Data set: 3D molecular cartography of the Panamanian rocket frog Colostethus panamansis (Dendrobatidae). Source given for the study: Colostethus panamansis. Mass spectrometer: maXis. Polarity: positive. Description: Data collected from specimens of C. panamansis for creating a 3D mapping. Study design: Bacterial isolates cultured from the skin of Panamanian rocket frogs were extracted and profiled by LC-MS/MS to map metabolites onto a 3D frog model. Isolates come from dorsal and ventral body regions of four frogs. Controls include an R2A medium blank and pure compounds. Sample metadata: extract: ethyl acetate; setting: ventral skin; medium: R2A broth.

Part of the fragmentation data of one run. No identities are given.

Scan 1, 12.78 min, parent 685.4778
683.958 = 860, 683.494 = 600, 683.448 = 921, 683.242 = 680, 682.269 = 687, 669.522 = 967
616.578 = 787, 560.512 = 680, 483.359 = 600, 461.156 = 640, 438.086 = 667, 423.130 = 687
393.334 = 600, 362.315 = 580, 359.030 = 954, 295.103 = 667, 187.140 = 640, 181.086 = 1000
149.096 = 660, 118.051 = 533, 117.092 = 613, 109.098 = 547

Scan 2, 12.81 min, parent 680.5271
678.323 = 61, 677.450 = 54, 677.397 = 52, 665.444 = 54, 664.458 = 189, 663.453 = 325
609.397 = 94, 608.393 = 138, 607.384 = 473, 553.335 = 75, 552.325 = 151, 551.430 = 47
551.329 = 1000, 512.493 = 46, 496.266 = 234, 495.366 = 55, 495.264 = 854, 441.201 = 55
439.199 = 156, 170.162 = 48, 132.990 = 81, 101.064 = 47

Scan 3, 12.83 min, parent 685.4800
682.274 = 564, 665.469 = 520, 609.407 = 498, 585.471 = 373, 553.342 = 343, 552.332 = 952
496.268 = 1000, 495.261 = 362, 489.196 = 362, 478.108 = 347, 453.216 = 421, 413.172 = 351
358.112 = 365, 311.138 = 458, 297.036 = 424, 283.176 = 376, 282.286 = 362, 265.147 = 380
223.061 = 535, 197.066 = 376, 133.089 = 354, 132.987 = 398

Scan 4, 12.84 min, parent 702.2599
445.132 = 171, 429.096 = 273, 374.086 = 115, 373.085 = 150, 371.102 = 211, 360.033 = 114
359.031 = 693, 357.066 = 315, 356.071 = 479, 355.074 = 1000, 341.015 = 134, 303.025 = 168
300.059 = 392, 299.061 = 692, 286.017 = 143, 285.017 = 221, 281.053 = 147, 225.045 = 497
224.069 = 185, 223.064 = 467, 167.054 = 172, 149.043 = 167

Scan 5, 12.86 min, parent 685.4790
683.454 = 558, 682.276 = 1000, 669.513 = 502, 610.394 = 562, 609.389 = 576, 608.393 = 507
553.353 = 627, 553.321 = 558, 512.181 = 447, 497.286 = 535, 460.553 = 456, 439.183 = 420
313.131 = 535, 241.088 = 429, 234.162 = 521, 222.120 = 452, 193.081 = 424, 177.114 = 747
170.949 = 424, 159.859 = 489, 135.108 = 429, 123.045 = 530

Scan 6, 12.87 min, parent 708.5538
664.464 = 334, 663.455 = 653, 607.380 = 293, 552.330 = 286, 551.331 = 374, 495.265 = 727
432.083 = 300, 361.030 = 458, 359.073 = 400, 358.069 = 690, 357.073 = 1000, 356.075 = 471
355.071 = 461, 305.023 = 310, 302.057 = 316, 301.060 = 540, 299.058 = 369, 226.059 = 346
225.059 = 310, 225.042 = 271, 224.064 = 410, 207.035 = 280

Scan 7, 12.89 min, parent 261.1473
233.176 = 971, 218.171 = 921, 203.030 = 941, 201.106 = 1000, 193.085 = 706, 189.094 = 814
184.127 = 726, 175.091 = 726, 146.028 = 716, 144.058 = 755

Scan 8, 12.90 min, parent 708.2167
663.461 = 235, 607.398 = 249, 448.121 = 207, 433.082 = 243, 432.081 = 345, 431.090 = 417
374.099 = 288, 373.098 = 467, 372.098 = 202, 371.098 = 420, 361.021 = 296, 358.068 = 444
357.068 = 1000, 356.072 = 612, 355.069 = 318, 301.064 = 395, 300.066 = 364, 299.071 = 302
298.084 = 253, 225.062 = 305, 224.067 = 224, 223.064 = 317

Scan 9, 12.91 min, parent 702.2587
430.090 = 85, 429.090 = 223, 373.085 = 104, 372.104 = 92, 371.100 = 186, 361.026 = 117
360.032 = 146, 359.029 = 513, 357.071 = 186, 356.071 = 355, 355.070 = 1000, 341.020 = 117
303.022 = 104, 301.062 = 82, 300.062 = 145, 299.062 = 651, 285.010 = 331, 281.052 = 126
225.044 = 259, 224.066 = 108, 223.064 = 462, 167.056 = 174

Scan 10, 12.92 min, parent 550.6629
532.216 = 726, 405.239 = 761, 362.175 = 744, 344.223 = 868, 330.134 = 876, 323.150 = 770
317.130 = 770, 310.680 = 734, 307.102 = 744, 304.113 = 734, 302.102 = 779, 299.940 = 1000
268.130 = 717, 263.088 = 796, 225.043 = 894, 221.107 = 726, 211.107 = 868, 197.119 = 823
177.101 = 806, 157.005 = 788, 146.099 = 744, 123.087 = 991

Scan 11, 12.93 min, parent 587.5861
585.433 = 359, 585.376 = 469, 585.307 = 680, 565.096 = 408, 528.265 = 368, 487.413 = 377
479.981 = 382, 426.071 = 368, 397.104 = 346, 372.239 = 395, 329.164 = 346, 325.347 = 364
323.333 = 338, 288.040 = 364, 279.171 = 399, 254.032 = 403, 225.055 = 355, 210.068 = 373
209.081 = 1000, 142.936 = 386, 139.145 = 390, 131.008 = 496

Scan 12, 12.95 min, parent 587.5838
585.520 = 446, 585.438 = 1000, 585.092 = 280, 543.114 = 297, 481.824 = 324, 470.351 = 348
458.219 = 294, 442.193 = 274, 426.193 = 324, 330.181 = 318, 293.128 = 328, 285.956 = 291
267.120 = 280, 253.151 = 324, 246.992 = 301, 246.918 = 284, 229.049 = 406, 210.037 = 284
193.115 = 307, 162.100 = 311, 137.057 = 280, 95.086 = 318

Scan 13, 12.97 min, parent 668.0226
665.396 = 386, 622.037 = 424, 609.389 = 509, 552.327 = 304, 496.956 = 330, 441.212 = 333
389.250 = 482, 371.243 = 453, 369.003 = 301, 368.091 = 401, 349.263 = 708, 311.300 = 322
302.211 = 284, 291.215 = 345, 279.120 = 298, 257.245 = 357, 234.175 = 415, 233.186 = 678
175.133 = 1000, 123.047 = 404, 117.091 = 988, 115.084 = 360

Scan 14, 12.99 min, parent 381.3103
337.230 = 204, 336.233 = 1000, 323.235 = 93, 295.207 = 87, 291.176 = 772, 279.172 = 119
265.155 = 88, 264.178 = 98, 263.136 = 124, 251.152 = 100, 236.126 = 170, 235.104 = 107
234.113 = 378, 225.163 = 104, 221.074 = 91, 205.015 = 92, 196.097 = 91, 193.077 = 84
180.103 = 213, 178.087 = 236, 128.109 = 152, 126.092 = 115

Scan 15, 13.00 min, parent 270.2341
244.125 = 40, 229.072 = 40, 226.149 = 204, 225.160 = 1000, 224.125 = 124, 210.113 = 46
209.082 = 47, 207.142 = 90, 187.106 = 45, 179.125 = 96, 169.106 = 46, 169.084 = 77
168.102 = 432, 167.121 = 130, 149.132 = 45, 140.107 = 83, 140.088 = 41, 126.091 = 85
112.074 = 40, 109.062 = 45, 98.060 = 182, 96.093 = 38

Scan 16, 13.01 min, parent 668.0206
665.504 = 318, 665.454 = 343, 665.301 = 327, 509.406 = 371, 505.313 = 332, 447.295 = 259
390.256 = 311, 371.239 = 352, 351.178 = 245, 327.197 = 332, 315.290 = 243, 299.162 = 261
291.217 = 417, 237.114 = 281, 233.175 = 556, 229.118 = 275, 221.140 = 240, 176.134 = 517
175.134 = 714, 133.089 = 375, 123.043 = 355, 117.091 = 1000

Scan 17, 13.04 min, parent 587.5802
585.519 = 560, 585.462 = 956, 585.266 = 578, 558.024 = 1000, 529.469 = 578, 469.388 = 547
466.238 = 491, 457.313 = 566, 381.127 = 705, 323.104 = 554, 316.987 = 528, 298.036 = 622
297.208 = 736, 293.158 = 598, 279.941 = 503, 275.166 = 554, 251.123 = 585, 245.074 = 805
215.109 = 535, 187.031 = 742, 176.082 = 585, 123.117 = 604

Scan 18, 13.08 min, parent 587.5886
585.492 = 530, 585.430 = 781, 558.021 = 815, 539.139 = 537, 461.379 = 669, 416.133 = 523
399.086 = 643, 372.218 = 523, 346.161 = 517, 343.229 = 868, 336.250 = 523, 317.008 = 550
316.983 = 1000, 303.248 = 537, 287.169 = 570, 273.085 = 590, 255.291 = 576, 255.160 = 656
237.091 = 510, 204.058 = 517, 167.033 = 656, 99.077 = 530

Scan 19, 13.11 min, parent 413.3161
411.272 = 416, 411.232 = 398, 368.252 = 1000, 357.138 = 407, 343.223 = 624, 339.002 = 438
323.204 = 509, 315.148 = 443, 301.169 = 522, 277.127 = 469, 276.068 = 447, 261.131 = 571
251.083 = 434, 223.117 = 385, 221.128 = 403, 212.873 = 398, 201.132 = 412, 196.077 = 376
176.070 = 708, 129.114 = 500, 126.055 = 505, 112.076 = 456

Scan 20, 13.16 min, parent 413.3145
411.117 = 770, 390.248 = 865, 368.256 = 913, 367.223 = 817, 351.191 = 690, 337.107 = 651
298.032 = 937, 292.194 = 960, 265.176 = 611, 250.178 = 690, 235.143 = 730, 216.972 = 730
202.984 = 643, 195.118 = 817, 194.071 = 635, 187.091 = 778, 185.077 = 698, 171.012 = 754
163.115 = 746, 159.088 = 754, 146.993 = 1000, 131.012 = 849

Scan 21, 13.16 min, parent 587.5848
585.524 = 1000, 585.295 = 513, 584.273 = 708, 558.017 = 759, 549.414 = 533, 430.007 = 519
374.097 = 721, 344.161 = 533, 342.044 = 578, 326.178 = 519, 298.027 = 649, 291.167 = 507
287.158 = 584, 265.107 = 682, 253.131 = 597, 244.054 = 623, 197.077 = 591, 193.089 = 539
168.050 = 779, 141.102 = 507, 132.987 = 519, 123.040 = 675

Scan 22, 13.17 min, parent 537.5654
535.240 = 40, 485.318 = 42, 468.239 = 43, 461.270 = 50, 443.206 = 39, 407.043 = 38
305.233 = 54, 299.314 = 96, 284.271 = 60, 283.286 = 238, 283.029 = 38, 282.280 = 1000
281.296 = 164, 257.113 = 46, 253.276 = 38, 219.079 = 56, 176.064 = 48, 175.026 = 40
175.009 = 38, 128.134 = 39, 124.043 = 39, 115.070 = 62

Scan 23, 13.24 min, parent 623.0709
558.020 = 264, 541.003 = 128, 540.008 = 1000, 504.287 = 73, 478.990 = 74, 477.988 = 231
477.221 = 67, 476.007 = 180, 457.984 = 64, 455.988 = 164, 436.014 = 63, 413.978 = 251
393.969 = 198, 352.936 = 65, 351.961 = 105, 336.947 = 100, 331.946 = 143, 309.945 = 81
290.926 = 76, 287.944 = 70, 274.936 = 67, 147.948 = 64

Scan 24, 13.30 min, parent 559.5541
557.469 = 766, 557.386 = 1000, 445.411 = 479, 407.229 = 521, 361.094 = 479, 306.073 = 575
297.122 = 593, 294.076 = 605, 289.174 = 563, 279.097 = 515, 251.241 = 587, 247.019 = 593
224.973 = 688, 210.083 = 527, 198.081 = 563, 177.090 = 671, 168.048 = 665, 164.053 = 713
157.019 = 539, 140.081 = 509, 123.045 = 497, 101.079 = 551

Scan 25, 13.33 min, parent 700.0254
698.455 = 384, 697.332 = 500, 545.365 = 306, 512.186 = 304, 496.162 = 405, 447.302 = 458
417.351 = 396, 398.191 = 312, 389.255 = 280, 378.996 = 324, 355.077 = 717, 312.298 = 330
291.218 = 464, 253.093 = 318, 233.173 = 330, 215.136 = 289, 205.088 = 309, 186.125 = 286
175.135 = 1000, 173.076 = 301, 156.988 = 482, 117.089 = 830

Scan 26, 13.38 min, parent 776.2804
431.086 = 72, 430.088 = 103, 429.086 = 345, 373.084 = 130, 372.103 = 106, 371.102 = 225
361.019 = 142, 360.028 = 184, 359.030 = 312, 357.064 = 177, 356.071 = 202, 355.069 = 1000
303.021 = 75, 300.063 = 105, 299.061 = 437, 297.078 = 77, 285.012 = 151, 281.051 = 170
225.047 = 93, 224.066 = 70, 223.064 = 335, 167.054 = 92

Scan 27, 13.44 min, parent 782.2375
431.085 = 412, 429.089 = 312, 375.083 = 272, 371.105 = 592, 362.035 = 332, 361.028 = 718
360.035 = 330, 359.066 = 287, 359.029 = 501, 358.067 = 551, 357.070 = 1000, 356.071 = 965
355.068 = 758, 302.060 = 239, 301.059 = 285, 300.060 = 376, 299.059 = 501, 297.089 = 276
287.007 = 330, 285.008 = 353, 225.055 = 351, 223.061 = 582

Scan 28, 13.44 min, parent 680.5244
678.425 = 34, 677.406 = 45, 665.453 = 69, 664.444 = 173, 663.457 = 437, 613.557 = 34
609.399 = 58, 608.399 = 313, 607.392 = 746, 554.144 = 34, 553.344 = 75, 552.331 = 305
551.327 = 917, 551.268 = 40, 497.277 = 34, 496.266 = 221, 495.265 = 1000, 440.212 = 54
439.209 = 135, 383.138 = 33, 335.219 = 32, 151.155 = 31

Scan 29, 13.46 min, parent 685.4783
682.278 = 370, 667.473 = 384, 614.175 = 360, 610.414 = 552, 609.386 = 734, 608.379 = 327
553.331 = 407, 497.264 = 1000, 496.267 = 673, 475.416 = 357, 427.238 = 327, 385.188 = 330
355.128 = 502, 354.055 = 340, 295.040 = 327, 276.097 = 306, 259.002 = 310, 243.015 = 323
241.108 = 350, 205.080 = 337, 155.066 = 394, 118.028 = 347

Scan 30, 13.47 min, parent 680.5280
678.388 = 40, 677.438 = 31, 665.457 = 37, 664.460 = 203, 663.449 = 392, 608.389 = 216
607.392 = 663, 554.331 = 33, 553.342 = 74, 552.328 = 286, 551.453 = 37, 551.327 = 846
497.262 = 61, 496.268 = 268, 495.269 = 1000, 440.209 = 105, 439.203 = 148, 385.182 = 35
383.136 = 79, 363.169 = 35

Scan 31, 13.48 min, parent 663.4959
661.528 = 81, 661.445 = 86, 609.402 = 125, 608.387 = 155, 607.388 = 324, 553.343 = 113
552.332 = 172, 551.326 = 800, 496.269 = 132, 495.264 = 1000, 469.216 = 155, 440.205 = 83
439.205 = 488, 439.085 = 87, 387.133 = 115, 384.146 = 99, 383.128 = 100, 273.161 = 76
244.136 = 87, 237.112 = 105, 214.984 = 77, 181.072 = 77

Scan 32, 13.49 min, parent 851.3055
446.126 = 113, 445.127 = 250, 431.082 = 101, 430.091 = 224, 429.083 = 449, 373.080 = 177
372.098 = 147, 371.105 = 376, 360.032 = 255, 359.024 = 340, 358.077 = 175, 357.071 = 234
356.071 = 524, 355.071 = 1000, 341.017 = 157, 300.068 = 173, 299.063 = 412, 298.077 = 154
285.012 = 281, 225.042 = 231, 223.065 = 296, 167.054 = 193

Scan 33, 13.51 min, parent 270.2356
230.146 = 65, 227.146 = 69, 226.147 = 281, 225.161 = 1000, 224.131 = 77, 208.147 = 74
207.147 = 177, 188.089 = 48, 183.080 = 55, 180.144 = 49, 179.126 = 48, 168.125 = 94
168.100 = 312, 167.118 = 65, 140.106 = 216, 139.125 = 45, 139.086 = 186, 130.001 = 39
112.079 = 38, 110.100 = 59, 109.066 = 39, 98.061 = 46

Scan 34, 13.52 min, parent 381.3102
337.245 = 180, 337.221 = 127, 336.232 = 651, 323.141 = 127, 292.174 = 121, 291.167 = 1000
279.173 = 274, 265.150 = 186, 236.126 = 218, 235.112 = 122, 234.114 = 344, 233.137 = 176
226.171 = 247, 225.160 = 256, 211.111 = 119, 206.121 = 166, 193.084 = 160, 180.112 = 210
178.082 = 167, 157.130 = 119, 135.078 = 138, 126.092 = 372

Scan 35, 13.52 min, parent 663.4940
661.449 = 52, 608.396 = 164, 607.383 = 249, 553.339 = 78, 552.330 = 189, 551.331 = 570
551.010 = 50, 497.268 = 63, 496.262 = 185, 495.269 = 1000, 440.205 = 96, 439.199 = 251
383.137 = 100, 337.143 = 49, 316.043 = 47, 308.988 = 50, 287.128 = 61, 229.006 = 56
221.113 = 51, 210.152 = 48, 190.990 = 48, 165.063 = 49

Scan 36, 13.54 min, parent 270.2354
230.131 = 54, 227.164 = 49, 226.156 = 245, 225.159 = 1000, 224.125 = 87, 222.105 = 46
208.156 = 59, 207.147 = 178, 169.092 = 61, 168.101 = 463, 167.118 = 251, 163.095 = 53
150.090 = 54, 140.108 = 207, 139.085 = 80, 138.886 = 40, 123.080 = 38, 112.088 = 46
111.075 = 49, 107.085 = 45, 99.065 = 73, 98.059 = 49

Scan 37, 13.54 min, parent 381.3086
362.049 = 111, 338.203 = 107, 337.235 = 338, 336.232 = 791, 292.185 = 128, 291.172 = 1000
279.169 = 185, 237.107 = 156, 236.125 = 118, 235.116 = 209, 234.147 = 117, 234.113 = 700
225.162 = 142, 206.122 = 150, 180.102 = 222, 179.118 = 178, 132.994 = 117, 126.094 = 560
119.084 = 126, 112.072 = 152, 103.014 = 115, 99.053 = 117

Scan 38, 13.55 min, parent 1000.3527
445.121 = 331, 432.092 = 117, 431.089 = 188, 430.081 = 101, 429.085 = 331, 374.091 = 148
373.095 = 185, 372.102 = 183, 371.102 = 642, 361.029 = 96, 360.030 = 184, 359.029 = 531
357.063 = 205, 356.071 = 397, 355.068 = 1000, 301.067 = 100, 300.054 = 102, 299.061 = 704
285.011 = 233, 281.055 = 119, 225.045 = 99, 223.062 = 236

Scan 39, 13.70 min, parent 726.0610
717.991 = 180, 686.441 = 268, 685.434 = 643, 561.352 = 148, 429.284 = 199, 419.029 = 148
408.305 = 145, 389.254 = 213, 372.238 = 159, 337.058 = 190, 291.219 = 243, 249.148 = 199
244.160 = 291, 233.174 = 643, 223.098 = 154, 215.151 = 171, 186.124 = 169, 175.128 = 1000
133.088 = 159, 132.988 = 163, 123.042 = 163, 117.091 = 425

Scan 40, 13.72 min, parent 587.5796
585.454 = 1000, 543.990 = 418, 436.118 = 423, 427.025 = 357, 301.062 = 453, 299.169 = 379
295.151 = 410, 291.059 = 502, 271.067 = 546, 267.007 = 388, 252.974 = 383, 251.022 = 374
202.102 = 365, 187.000 = 467, 181.096 = 445, 179.068 = 365, 178.018 = 343, 176.063 = 502
146.986 = 361, 142.939 = 453, 134.033 = 374, 123.112 = 374

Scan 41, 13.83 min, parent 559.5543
557.494 = 595, 556.511 = 569, 543.245 = 510, 524.261 = 601, 464.202 = 640, 432.150 = 536
400.122 = 516, 388.123 = 1000, 365.165 = 791, 329.248 = 968, 310.113 = 503, 285.941 = 497
279.000 = 673, 278.886 = 555, 263.123 = 530, 239.082 = 516, 205.059 = 543, 201.010 = 771
164.074 = 601, 154.082 = 660, 132.992 = 536, 130.929 = 510

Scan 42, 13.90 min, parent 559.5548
557.508 = 387, 557.428 = 583, 499.254 = 557, 465.206 = 392, 457.917 = 428, 443.305 = 474
443.011 = 433, 432.988 = 521, 422.194 = 449, 419.246 = 423, 352.053 = 423, 343.165 = 387
301.054 = 418, 293.020 = 412, 251.025 = 598, 239.069 = 464, 234.015 = 1000, 219.061 = 428
209.077 = 479, 181.085 = 515, 161.025 = 515, 121.103 = 495

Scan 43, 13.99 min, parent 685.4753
628.262 = 412, 559.102 = 416, 410.872 = 380, 375.179 = 434, 353.055 = 403, 351.003 = 421
343.103 = 412, 337.022 = 389, 296.943 = 461, 273.025 = 448, 264.188 = 389, 243.021 = 389
233.217 = 444, 226.946 = 620, 224.977 = 389, 220.956 = 389, 218.921 = 584, 216.925 = 1000
211.243 = 425, 197.075 = 389, 176.067 = 457, 151.159 = 416

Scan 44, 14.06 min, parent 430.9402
429.315 = 121, 409.022 = 62, 393.390 = 82, 388.183 = 108, 382.274 = 65, 362.993 = 62
315.129 = 72, 311.064 = 96, 279.082 = 70, 263.041 = 79, 227.951 = 66, 226.949 = 404
224.985 = 157, 212.070 = 68, 199.989 = 68, 164.906 = 61, 161.016 = 143, 159.968 = 62
158.964 = 1000, 144.981 = 92, 137.077 = 64, 111.120 = 66

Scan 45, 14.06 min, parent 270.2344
268.204 = 58, 230.135 = 86, 227.165 = 53, 226.167 = 105, 226.146 = 167, 225.159 = 1000
224.133 = 69, 212.123 = 46, 207.150 = 202, 202.131 = 41, 191.112 = 49, 169.083 = 74
168.102 = 465, 167.118 = 92, 167.066 = 47, 166.082 = 44, 151.075 = 64, 140.108 = 93
132.985 = 48, 129.999 = 70, 126.091 = 194, 98.057 = 44

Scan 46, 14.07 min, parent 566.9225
565.065 = 44, 481.343 = 63, 372.164 = 41, 362.935 = 45, 313.015 = 41, 310.308 = 84
296.983 = 66, 292.981 = 44, 282.277 = 105, 268.930 = 40, 234.014 = 72, 233.983 = 49
227.954 = 95, 226.953 = 1000, 224.973 = 83, 220.992 = 41, 208.901 = 43, 176.064 = 42
161.014 = 86, 158.964 = 380, 138.908 = 47, 129.098 = 49

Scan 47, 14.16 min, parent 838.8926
566.880 = 48, 498.904 = 153, 432.917 = 36, 430.916 = 351, 362.925 = 477, 294.939 = 90
227.957 = 53, 226.951 = 1000, 216.927 = 46, 158.962 = 129

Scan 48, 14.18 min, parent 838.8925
634.868 = 31, 566.890 = 58, 498.906 = 82, 431.918 = 48, 430.915 = 364, 363.934 = 45
362.925 = 470, 294.939 = 151, 226.952 = 1000, 158.966 = 80

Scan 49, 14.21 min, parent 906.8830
770.853 = 41, 702.871 = 67, 634.871 = 51, 566.896 = 117, 498.899 = 145, 431.914 = 34
430.915 = 462, 363.931 = 41, 362.927 = 516, 294.936 = 70, 227.956 = 44, 226.951 = 1000
158.965 = 113

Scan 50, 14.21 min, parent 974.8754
770.855 = 35, 702.867 = 67, 634.880 = 105, 566.895 = 278, 566.838 = 33, 499.893 = 53
498.899 = 195, 431.925 = 39, 430.913 = 714, 363.931 = 38, 362.927 = 653, 294.938 = 152
227.955 = 66, 226.952 = 1000, 158.967 = 81

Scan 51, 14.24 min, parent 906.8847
903.092 = 69, 702.858 = 96, 516.730 = 67, 498.994 = 68, 498.910 = 290, 432.937 = 68
431.920 = 96, 430.914 = 570, 428.941 = 75, 417.156 = 74, 369.999 = 94, 368.871 = 81
366.928 = 71, 362.923 = 517, 338.188 = 68, 294.952 = 128, 242.922 = 75, 226.952 = 1000
216.923 = 73, 158.963 = 252, 156.013 = 87, 132.983 = 71

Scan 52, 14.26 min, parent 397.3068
397.307 = 42, 354.189 = 36, 350.218 = 54, 338.231 = 63, 337.228 = 209, 336.227 = 1000
293.149 = 39, 291.172 = 742, 249.093 = 38, 236.126 = 63, 234.113 = 147, 233.125 = 33
225.165 = 83, 222.062 = 44, 214.996 = 33, 206.117 = 36, 179.093 = 41, 178.080 = 34
151.055 = 41, 142.958 = 35, 132.054 = 36, 112.070 = 38

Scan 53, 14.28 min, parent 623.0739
559.015 = 59, 558.015 = 320, 541.006 = 113, 540.008 = 1000, 478.992 = 55, 477.992 = 426
475.995 = 231, 457.989 = 87, 455.987 = 179, 415.971 = 170, 413.970 = 178, 395.975 = 60
393.969 = 256, 373.963 = 85, 353.964 = 89, 351.959 = 97, 333.949 = 60, 331.953 = 190
311.950 = 61, 292.927 = 75, 291.939 = 65, 288.940 = 49

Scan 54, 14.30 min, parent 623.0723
602.021 = 58, 558.015 = 305, 541.011 = 113, 540.008 = 1000, 494.004 = 54, 477.990 = 431
475.993 = 250, 457.987 = 66, 455.989 = 144, 415.974 = 168, 413.978 = 178, 393.969 = 186
373.964 = 74, 351.954 = 63, 331.952 = 67, 329.957 = 62, 311.951 = 61, 289.942 = 113
287.951 = 68, 269.937 = 94, 267.945 = 55, 125.992 = 63

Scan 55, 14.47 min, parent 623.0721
559.021 = 63, 558.015 = 297, 541.008 = 109, 540.006 = 1000, 478.998 = 42, 477.991 = 347
475.995 = 226, 457.980 = 75, 455.985 = 212, 415.973 = 154, 413.979 = 143, 395.962 = 52
393.971 = 214, 373.965 = 40, 353.956 = 48, 351.959 = 112, 333.948 = 43, 331.956 = 101
329.957 = 41, 290.927 = 45, 289.942 = 81, 269.942 = 50

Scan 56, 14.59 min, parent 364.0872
350.064 = 55, 348.148 = 51, 295.064 = 56, 276.087 = 100, 270.081 = 52, 235.100 = 69
207.120 = 50, 194.989 = 57, 193.136 = 56, 192.885 = 65, 185.050 = 77, 172.042 = 53
164.994 = 50, 162.913 = 54, 160.056 = 53, 153.057 = 80, 153.040 = 134, 152.057 = 1000
137.024 = 68, 136.075 = 59, 135.030 = 115, 117.965 = 55

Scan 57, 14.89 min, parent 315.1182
288.911 = 306, 284.005 = 255, 271.101 = 400, 243.067 = 1000, 237.000 = 455, 233.075 = 265
219.993 = 274, 215.066 = 258, 213.054 = 316, 205.039 = 384, 199.086 = 951, 197.071 = 635
183.113 = 281, 183.033 = 287, 177.031 = 342, 172.078 = 480, 164.996 = 348, 156.065 = 403
155.061 = 284, 154.049 = 274, 152.055 = 319, 105.032 = 419

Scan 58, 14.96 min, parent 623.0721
558.016 = 296, 541.010 = 122, 540.005 = 1000, 478.986 = 63, 477.989 = 428, 475.993 = 257
457.984 = 64, 455.989 = 211, 415.972 = 130, 413.974 = 148, 395.968 = 50, 393.970 = 250
373.961 = 54, 353.955 = 50, 351.961 = 95, 349.966 = 51, 333.944 = 50, 331.953 = 136
329.959 = 54, 309.953 = 47, 289.942 = 80, 269.936 = 54

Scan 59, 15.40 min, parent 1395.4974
1260.160 = 80, 1211.185 = 87, 1169.507 = 97, 1053.289 = 108, 892.237 = 130, 891.236 = 241
732.193 = 83, 730.192 = 178, 729.186 = 261, 585.192 = 77, 568.137 = 233, 567.133 = 877
423.096 = 119, 406.086 = 120, 405.078 = 1000, 380.136 = 91, 364.063 = 75, 261.030 = 77
243.028 = 802, 226.085 = 94, 204.089 = 73, 98.982 = 77

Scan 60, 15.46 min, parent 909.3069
892.223 = 77, 829.285 = 87, 828.253 = 81, 699.712 = 78, 699.142 = 115, 634.209 = 85
627.100 = 91, 613.891 = 78, 567.124 = 120, 405.078 = 220, 359.045 = 95, 252.064 = 78
247.105 = 81, 244.031 = 187, 243.028 = 1000, 225.019 = 172, 174.035 = 78, 152.057 = 327
140.065 = 77, 131.072 = 78, 127.038 = 85, 98.979 = 99

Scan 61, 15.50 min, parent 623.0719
559.023 = 48, 558.019 = 317, 541.012 = 118, 540.007 = 1000, 478.990 = 47, 477.991 = 428
475.996 = 285, 457.984 = 61, 455.988 = 184, 415.971 = 156, 413.978 = 153, 393.972 = 287
373.967 = 53, 353.956 = 57, 351.962 = 86, 349.967 = 44, 331.954 = 145, 329.959 = 44
309.951 = 48, 291.939 = 48, 289.944 = 61, 269.940 = 53

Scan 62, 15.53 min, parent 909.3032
826.338 = 46, 747.833 = 39, 734.741 = 37, 725.405 = 39, 717.118 = 38, 701.898 = 38
633.916 = 36, 622.027 = 50, 579.719 = 41, 567.144 = 44, 406.084 = 67, 405.080 = 135
261.047 = 64, 244.027 = 95, 243.027 = 1000, 225.010 = 51, 209.100 = 40, 207.005 = 76
152.993 = 44, 152.060 = 157, 145.050 = 60, 98.986 = 37

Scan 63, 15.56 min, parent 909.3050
903.102 = 47, 842.057 = 50, 783.334 = 39, 729.175 = 44, 595.786 = 43, 582.294 = 50
567.127 = 39, 526.042 = 39, 450.460 = 39, 423.094 = 66, 405.083 = 311, 303.053 = 40
270.106 = 46, 261.037 = 78, 244.022 = 105, 243.028 = 1000, 225.020 = 102, 204.078 = 44
163.035 = 40, 152.062 = 208, 109.033 = 61, 98.974 = 50
